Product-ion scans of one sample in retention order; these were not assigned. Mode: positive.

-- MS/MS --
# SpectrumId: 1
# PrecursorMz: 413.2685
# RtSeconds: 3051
m/e	int (%)
150.9677	8
301.1328	11
413.2658	100

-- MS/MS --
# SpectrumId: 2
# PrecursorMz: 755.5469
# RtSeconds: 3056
m/e	int (%)
104.0682	2
125.0016	3
184.0735	100
185.0789	6
185.1050	3
226.9546	3
711.3831	3
712.3498	3
713.3777	3
751.3719	3
751.4739	2
752.5331	2
752.5745	2
753.5743	2

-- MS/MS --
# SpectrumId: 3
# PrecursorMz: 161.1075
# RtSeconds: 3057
m/e	int (%)
121.0910	11
134.0944	41
135.1071	29
145.0694	23
146.0859	52
146.1109	11
147.0827	17
149.1214	60
161.1075	100

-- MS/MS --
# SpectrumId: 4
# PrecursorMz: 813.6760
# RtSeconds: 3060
m/e	int (%)
135.1060	11
146.9780	22
150.1265	100
151.1310	21
184.0749	37
185.0722	9
721.5035	10
809.5651	15
810.5129	9
810.5615	12
810.6187	18
811.5698	12
811.6273	20
813.6770	15

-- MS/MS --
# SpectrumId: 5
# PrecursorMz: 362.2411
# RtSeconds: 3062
m/e	int (%)
158.9642	10
226.9485	12
300.8729	6
344.2105	5
360.3326	9
362.2386	100

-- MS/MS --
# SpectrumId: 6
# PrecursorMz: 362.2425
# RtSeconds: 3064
m/e	int (%)
158.9618	11
226.9478	6
227.9506	7
360.3198	5
362.2403	100

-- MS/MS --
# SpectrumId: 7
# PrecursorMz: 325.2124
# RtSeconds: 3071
m/e	int (%)
184.2002	6
186.2272	6
282.0324	6
325.2099	100

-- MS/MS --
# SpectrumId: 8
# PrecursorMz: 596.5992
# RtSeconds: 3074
m/e	int (%)
283.2635	21
284.2668	15
311.2956	11
312.3285	37
313.3280	8
330.3441	8
340.3598	28
341.3733	10
359.3760	5
461.1886	5
594.8896	8
596.6000	100

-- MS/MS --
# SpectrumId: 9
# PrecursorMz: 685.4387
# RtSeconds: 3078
m/e	int (%)
317.2175	5
637.1926	5
683.2579	8
685.4409	100

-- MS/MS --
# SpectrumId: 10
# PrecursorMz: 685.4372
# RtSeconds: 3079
m/e	int (%)
201.1221	9
374.7202	8
656.4291	6
683.2406	11
685.4381	100

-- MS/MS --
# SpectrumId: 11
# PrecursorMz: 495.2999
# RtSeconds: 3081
m/e	int (%)
135.0269	7
226.0506	7
226.9602	12
264.2694	6
493.1863	6
493.3197	5
495.3010	100

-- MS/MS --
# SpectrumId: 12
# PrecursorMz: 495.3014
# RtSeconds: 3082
m/e	int (%)
158.9621	5
226.9411	5
492.3369	8
493.3228	8
495.2965	100

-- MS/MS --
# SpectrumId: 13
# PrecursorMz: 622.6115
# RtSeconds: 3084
m/e	int (%)
113.9029	8
150.1292	100
150.1558	15
151.1351	17
215.1590	7
232.1317	7
309.2756	10
311.2992	18
312.3001	8
340.3562	8
583.3844	8
620.4050	12
620.9088	6
622.6041	28

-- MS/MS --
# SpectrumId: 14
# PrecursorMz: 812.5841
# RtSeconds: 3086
m/e	int (%)
122.9246	6
150.1278	100
151.1291	10
184.0727	47
604.5625	6
641.5248	6
671.4988	6
743.6176	6
781.5300	9
808.5694	13
809.4967	6
809.5861	8
810.6121	11
812.5904	7

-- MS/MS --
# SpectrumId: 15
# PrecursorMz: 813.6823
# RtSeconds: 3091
m/e	int (%)
146.9804	16
150.1277	100
151.1307	27
184.0712	18
531.3814	7
626.5273	4
627.5350	8
649.5084	6
671.5027	7
758.5335	5
809.6279	10
810.5251	12
810.5952	21
811.6073	12

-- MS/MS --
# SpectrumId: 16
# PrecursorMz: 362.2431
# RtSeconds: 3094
m/e	int (%)
226.9531	10
360.3060	5
362.2407	100

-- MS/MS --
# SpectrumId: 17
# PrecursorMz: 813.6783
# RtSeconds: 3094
m/e	int (%)
125.0029	6
135.1042	14
146.9841	9
150.1289	100
151.1305	14
151.1705	6
184.0729	24
627.5419	9
634.3344	6
809.6049	7
810.5599	10
810.5979	13
811.6033	16
811.6257	9

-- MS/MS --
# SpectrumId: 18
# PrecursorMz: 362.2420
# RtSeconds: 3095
m/e	int (%)
226.9483	7
227.9603	5
300.8857	5
362.2419	100

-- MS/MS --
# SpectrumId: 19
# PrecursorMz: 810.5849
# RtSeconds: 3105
m/e	int (%)
78.9739	6
150.1278	100
151.1293	15
184.0729	47
185.0694	7
237.1537	11
270.9910	7
625.4985	7
626.5129	7
749.5175	7
785.8246	6
807.5900	13
808.5594	13
810.5906	17

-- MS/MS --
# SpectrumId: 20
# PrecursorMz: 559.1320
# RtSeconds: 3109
m/e	int (%)
150.1246	2
222.8982	2
244.8978	2
312.8801	2
537.8355	2
557.3357	2
559.1321	100

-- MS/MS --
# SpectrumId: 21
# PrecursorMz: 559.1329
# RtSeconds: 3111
m/e	int (%)
423.1792	5
424.1816	3
444.8810	3
451.8085	4
557.3878	3
559.1299	100

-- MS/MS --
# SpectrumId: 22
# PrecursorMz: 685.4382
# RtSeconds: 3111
m/e	int (%)
215.1324	7
273.2191	7
319.2104	6
617.5087	7
682.3956	4
683.2509	9
685.4301	100

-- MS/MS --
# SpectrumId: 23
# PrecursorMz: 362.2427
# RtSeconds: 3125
m/e	int (%)
226.9522	6
360.3072	13
362.2418	100

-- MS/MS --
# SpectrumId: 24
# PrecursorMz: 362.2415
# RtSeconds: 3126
m/e	int (%)
226.9484	6
300.8765	5
360.3191	7
362.2413	100

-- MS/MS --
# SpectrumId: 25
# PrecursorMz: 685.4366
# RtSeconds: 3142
m/e	int (%)
318.2121	5
359.2322	5
637.1901	3
683.2300	13
683.4447	4
685.4325	100

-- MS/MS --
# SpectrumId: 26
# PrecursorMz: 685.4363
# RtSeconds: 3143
m/e	int (%)
318.2032	4
591.1630	4
603.5579	6
683.2168	7
683.2532	11
683.4210	4
683.5849	4
685.4388	100

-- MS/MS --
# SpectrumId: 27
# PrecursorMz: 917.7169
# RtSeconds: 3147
m/e	int (%)
146.9741	53
163.1004	61
226.9522	63
294.9347	45
721.4875	63
780.5577	73
781.5560	100
848.5615	38
913.7303	61
914.7291	56
914.7472	46
915.6594	54
915.7107	92
917.7136	84

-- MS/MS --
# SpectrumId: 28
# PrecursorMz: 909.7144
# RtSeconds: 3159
m/e	int (%)
317.2017	11
335.2156	13
628.4676	10
631.5102	11
653.4511	12
656.4745	11
656.5121	14
821.6321	39
822.6342	16
823.6441	11
891.6863	12
891.7290	12
893.7380	11
909.7176	100

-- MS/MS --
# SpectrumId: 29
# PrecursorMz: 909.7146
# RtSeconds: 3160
m/e	int (%)
109.0987	11
333.2139	14
335.2177	15
609.4166	12
653.4672	14
655.5015	17
793.6328	12
821.6176	34
822.6148	12
822.6471	26
823.6193	17
892.6899	14
893.6836	12
909.7191	100

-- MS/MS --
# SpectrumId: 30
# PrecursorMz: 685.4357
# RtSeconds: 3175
m/e	int (%)
293.0986	5
318.2275	3
351.2143	3
660.0776	5
663.7807	8
683.2350	4
685.4354	100

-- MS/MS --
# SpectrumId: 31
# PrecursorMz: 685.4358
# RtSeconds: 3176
m/e	int (%)
317.2156	5
318.2055	3
377.2258	2
681.5607	3
683.2447	4
683.4305	2
685.4369	100

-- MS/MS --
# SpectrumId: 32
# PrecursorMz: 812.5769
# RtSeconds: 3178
m/e	int (%)
150.1284	100
151.1323	21
152.1391	6
164.0116	7
184.0729	33
319.2263	8
606.5474	8
744.6291	6
756.5237	7
808.5794	10
809.5957	7
809.6340	12
810.5878	16
810.6389	29

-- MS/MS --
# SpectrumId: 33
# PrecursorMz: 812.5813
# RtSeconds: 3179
m/e	int (%)
135.1048	7
146.9843	6
150.1280	100
150.1745	5
151.1310	12
184.0753	28
265.2099	7
752.9064	7
755.4942	8
808.5750	8
809.6135	16
810.0258	5
810.5451	11
810.6088	9

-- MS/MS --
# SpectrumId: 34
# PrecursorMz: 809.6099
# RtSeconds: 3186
m/e	int (%)
121.0910	6
134.0932	7
146.9786	13
150.1277	100
151.1297	14
184.0712	10
185.0780	6
207.9940	6
625.4933	6
741.6140	6
774.0023	8
807.6369	7
808.0394	6
809.6142	18

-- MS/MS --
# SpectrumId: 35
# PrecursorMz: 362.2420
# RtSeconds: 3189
m/e	int (%)
158.9664	29
226.9529	20
362.2383	100

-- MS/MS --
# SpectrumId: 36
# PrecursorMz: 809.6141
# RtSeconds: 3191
m/e	int (%)
134.1014	4
135.1072	6
150.1294	100
151.0320	4
151.1322	9
184.0704	12
317.2096	4
501.3280	4
604.5501	3
671.5119	4
772.4916	4
806.5426	4
806.5884	5
807.6301	3

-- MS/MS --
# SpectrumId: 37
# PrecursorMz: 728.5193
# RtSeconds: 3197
m/e	int (%)
124.0868	9
146.9819	27
339.2851	12
523.4650	19
524.4598	10
545.4583	8
663.4622	8
665.5761	8
669.4489	9
685.4288	100
686.4363	72
687.4427	19
726.4716	12
728.5203	32

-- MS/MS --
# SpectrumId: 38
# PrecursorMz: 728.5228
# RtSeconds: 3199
m/e	int (%)
146.9803	18
239.2369	8
249.0773	6
430.8463	7
521.4402	6
523.4769	15
541.3339	7
685.4310	100
686.4360	58
687.4337	16
688.4468	10
724.9504	6
725.5272	11
726.4847	7

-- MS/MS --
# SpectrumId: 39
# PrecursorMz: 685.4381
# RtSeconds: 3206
m/e	int (%)
250.1628	2
317.2130	4
671.2411	2
682.9413	2
683.2503	3
683.4370	1
683.5083	1
685.4326	100

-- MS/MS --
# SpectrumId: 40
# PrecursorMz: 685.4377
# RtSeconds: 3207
m/e	int (%)
626.2265	1
656.2136	1
683.2305	2
683.4377	1
683.5653	1
685.4324	100

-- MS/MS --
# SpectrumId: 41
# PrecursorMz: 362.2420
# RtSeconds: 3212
m/e	int (%)
158.9633	10
226.9517	8
360.3191	11
362.2392	100

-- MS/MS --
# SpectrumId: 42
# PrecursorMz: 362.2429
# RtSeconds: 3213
m/e	int (%)
135.0066	6
158.9622	9
226.9514	11
227.0060	6
359.3741	4
360.3245	11
362.2413	100

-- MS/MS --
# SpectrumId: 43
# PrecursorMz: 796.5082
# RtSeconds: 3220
m/e	int (%)
133.0715	11
136.1114	100
137.1157	11
146.9822	11
524.4691	10
545.4472	8
571.4599	7
669.4241	6
722.8109	7
728.5350	17
729.5247	14
783.2551	8
794.5315	10
796.4999	28

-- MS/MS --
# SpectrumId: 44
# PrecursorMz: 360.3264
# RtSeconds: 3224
m/e	int (%)
158.9643	88
182.1774	35
226.9511	28
358.2613	22
358.3234	26
360.3260	100

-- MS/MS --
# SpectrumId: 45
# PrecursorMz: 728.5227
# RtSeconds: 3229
m/e	int (%)
146.9821	23
147.9813	3
184.0764	3
339.2940	3
523.4696	10
524.4707	9
545.4420	5
545.4655	4
669.4305	4
685.4346	100
686.4402	79
687.4417	13
726.5066	3
728.5203	30

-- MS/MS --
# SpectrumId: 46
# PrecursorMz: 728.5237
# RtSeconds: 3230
m/e	int (%)
146.9805	18
441.2423	4
491.2880	2
523.4684	6
524.4775	5
545.4606	7
546.4527	3
670.4637	2
685.4315	100
685.5796	2
686.4373	54
687.4456	14
690.1356	3
728.5194	33

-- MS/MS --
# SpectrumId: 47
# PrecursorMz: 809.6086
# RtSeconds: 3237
m/e	int (%)
62.0739	4
125.0004	4
135.1040	6
146.9821	13
150.1275	100
151.1298	17
164.0133	7
184.0734	11
291.8677	4
452.2929	4
604.5412	4
625.5060	4
626.5118	4
809.6121	17

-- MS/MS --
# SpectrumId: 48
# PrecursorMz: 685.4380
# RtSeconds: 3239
m/e	int (%)
670.8043	1
681.5255	1
681.9158	1
683.1365	1
683.2282	1
683.2761	1
683.4815	1
685.4358	100

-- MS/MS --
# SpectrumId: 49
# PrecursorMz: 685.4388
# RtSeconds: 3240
m/e	int (%)
319.2061	1
320.2226	1
665.0934	1
682.1027	1
683.5227	1
685.4330	100

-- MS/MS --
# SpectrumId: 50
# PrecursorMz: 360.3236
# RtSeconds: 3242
m/e	int (%)
158.9642	100
244.1633	18
358.3693	12
360.3253	40

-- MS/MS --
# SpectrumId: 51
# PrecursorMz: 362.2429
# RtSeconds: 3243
m/e	int (%)
158.9648	25
226.9547	7
226.9993	9
249.1837	6
360.3230	11
362.2398	100

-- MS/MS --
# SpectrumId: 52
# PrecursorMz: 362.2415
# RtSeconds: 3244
m/e	int (%)
158.9626	16
226.9488	23
360.3273	10
362.2393	100

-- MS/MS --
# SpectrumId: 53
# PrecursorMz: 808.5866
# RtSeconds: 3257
m/e	int (%)
135.0968	8
146.9821	32
150.1268	100
151.1317	13
469.3543	9
604.5436	7
605.5366	7
625.5016	10
746.4624	8
804.5469	14
804.6013	10
805.6026	10
806.5468	11
806.6799	8

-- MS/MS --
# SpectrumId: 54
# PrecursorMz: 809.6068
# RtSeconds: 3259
m/e	int (%)
146.9797	12
150.1260	100
151.1290	13
184.0804	12
255.3148	8
604.5391	9
605.5480	9
624.4874	10
625.5148	11
774.5311	9
805.5342	9
806.5867	19
807.5581	9
809.6118	28

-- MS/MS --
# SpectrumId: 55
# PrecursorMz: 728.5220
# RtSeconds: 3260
m/e	int (%)
123.1187	3
146.9821	27
211.2038	3
212.2069	3
327.2202	2
523.4774	10
524.4777	5
545.4590	10
669.4507	4
685.4371	100
686.4380	57
687.4387	14
688.4332	3
728.5161	22

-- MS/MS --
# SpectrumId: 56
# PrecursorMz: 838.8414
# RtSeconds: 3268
m/e	int (%)
158.9641	28
226.9511	100
227.9579	10
294.9390	15
327.2265	30
362.9218	52
430.9126	18
566.8840	22
634.8676	16
653.5990	10
702.8615	30
703.8530	11
769.5102	10
770.8376	12

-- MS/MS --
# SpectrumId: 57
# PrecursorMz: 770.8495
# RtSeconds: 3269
m/e	int (%)
120.9645	8
158.9644	14
226.9510	100
227.9553	6
294.9415	8
362.9328	21
430.9120	14
498.8974	19
566.8820	24
634.8478	14
634.8936	15
766.5607	7
767.6082	9
768.5570	17

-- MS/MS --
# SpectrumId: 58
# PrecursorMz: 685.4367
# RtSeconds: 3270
m/e	int (%)
158.9710	5
226.9530	4
230.9218	2
327.2177	5
420.8644	2
463.1738	3
570.0323	2
653.6834	2
681.5610	2
682.5221	1
682.7713	2
683.2479	2
683.5297	2
685.4351	100

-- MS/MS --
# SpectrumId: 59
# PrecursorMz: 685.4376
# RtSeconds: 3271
m/e	int (%)
158.9600	2
226.9503	9
230.9296	2
242.9185	2
327.2224	6
430.9056	2
441.6662	2
463.1844	2
535.1643	2
603.1738	2
682.5334	4
683.2402	3
683.5212	4
685.4286	100

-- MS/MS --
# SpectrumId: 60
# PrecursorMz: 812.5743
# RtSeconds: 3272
m/e	int (%)
122.9254	7
135.1077	9
150.1259	100
151.1272	11
153.1453	6
158.9654	9
226.9506	26
298.9252	8
610.8658	6
745.4467	7
808.5553	6
809.6358	6
810.6087	7
810.6629	8

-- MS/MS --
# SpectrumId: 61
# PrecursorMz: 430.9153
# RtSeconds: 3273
m/e	int (%)
90.9911	12
158.9901	37
226.9904	100
227.1240	5
227.9965	5
228.9955	13
294.9860	3
362.9821	4

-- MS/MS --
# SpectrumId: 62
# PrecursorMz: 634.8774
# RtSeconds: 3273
m/e	int (%)
158.9920	72
160.0050	7
226.9916	100
227.9947	6
294.9815	18
301.2791	7
362.9884	67
363.9911	5
430.9876	51
432.9812	8
498.9865	17
567.0008	6
632.2175	5
633.2208	15

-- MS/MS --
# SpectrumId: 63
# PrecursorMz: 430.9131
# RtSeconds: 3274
m/e	int (%)
90.9901	8
158.9940	32
226.9934	100
227.9992	10
229.0006	7
282.9180	5
294.9760	5
300.9369	16
322.9185	6
362.9909	5
368.9339	5

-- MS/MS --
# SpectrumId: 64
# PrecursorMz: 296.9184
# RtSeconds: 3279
m/e	int (%)
140.9164	14
158.9294	19
170.9307	14
186.9180	13
206.9182	9
214.9186	100
232.9297	48
249.9034	9
250.9381	9
251.9158	15
261.9187	10
272.9246	10
274.9118	12
296.9146	10

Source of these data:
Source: Homo sapiens
Mass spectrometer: maXis
Study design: Metabolomics of human cystic fibrosis lung tissue samples analysed by mass spectrometry.
Clinical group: cystic fibrosis
Material: lung tissue
Method: maXis instrument
Title: CysticFibrosis LungTissue
Tags: Cysticn Fibrosis, lung
Accession: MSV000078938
